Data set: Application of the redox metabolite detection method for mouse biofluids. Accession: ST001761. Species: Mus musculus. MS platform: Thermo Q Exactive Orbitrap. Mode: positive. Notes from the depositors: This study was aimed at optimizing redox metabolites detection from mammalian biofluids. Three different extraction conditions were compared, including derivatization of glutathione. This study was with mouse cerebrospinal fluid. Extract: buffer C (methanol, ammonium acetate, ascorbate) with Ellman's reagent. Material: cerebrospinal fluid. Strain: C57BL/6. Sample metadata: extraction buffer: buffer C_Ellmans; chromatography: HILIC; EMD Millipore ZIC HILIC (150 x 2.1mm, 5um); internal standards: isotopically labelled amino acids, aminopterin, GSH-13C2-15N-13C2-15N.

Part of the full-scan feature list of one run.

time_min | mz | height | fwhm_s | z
0.17 | 74.089 | 9.6e4 | 8 | -
0.17 | 616.478 | 2.8e4 | 20 | -
0.17 | 154.134 | 2.6e4 | 12 | -
0.24 | 517.389 | 3.6e4 | 74 | -
0.24 | 866.812 | 3.5e4 | 72 | -
0.24 | 460.364 | 3.3e4 | 12 | -
0.24 | 183.102 | 2.8e4 | 11 | -
0.27 | 408.272 | 5.2e4 | 8 | -
0.27 | 332.999 | 4.4e4 | 27 | -
0.27 | 445.119 | 3.1e4 | 42 | -
0.27 | 127.112 | 2.2e4 | 45 | -
0.29 | 317.149 | 3.2e4 | 33 | -
0.29 | 333.299 | 2.4e4 | 11 | -
0.32 | 644.509 | 3.4e4 | 17 | -
0.32 | 250.891 | 2.9e4 | 11 | -
0.34 | 138.091 | 4.1e4 | 110 | -
0.34 | 74.166 | 3.7e4 | 12 | -
0.34 | 240.142 | 2.9e4 | 9 | -
0.37 | 211.169 | 3.3e4 | 42 | -
0.39 | 118.086 | 2.7e4 | 39 | -
0.39 | 205.137 | 2.3e4 | 6 | -
0.42 | 180.159 | 2.4e4 | 27 | -
0.44 | 685.615 | 3.0e4 | 38 | -
0.44 | 654.565 | 2.5e4 | 8 | -
0.44 | 136.076 | 2.4e4 | 14 | -
0.47 | 880.826 | 4.2e4 | 105 | -
0.47 | 588.446 | 3.6e4 | 96 | -
0.47 | 226.097 | 2.9e4 | 35 | -
0.47 | 239.231 | 2.8e4 | 8 | -
0.47 | 405.299 | 2.6e4 | 14 | -
0.47 | 392.167 | 2.5e4 | 29 | -
0.47 | 483.408 | 2.4e4 | 18 | -
0.49 | 907.848 | 4.5e4 | 50 | -
0.49 | 782.720 | 3.5e4 | 38 | -
0.49 | 769.708 | 3.3e4 | 12 | -
0.49 | 445.332 | 3.2e4 | 15 | -
0.49 | 811.754 | 3.0e4 | 8 | -
0.49 | 389.397 | 2.9e4 | 15 | -
0.52 | 74.080 | 1.2e5 | 8 | -
0.52 | 180.110 | 2.3e4 | 20 | -
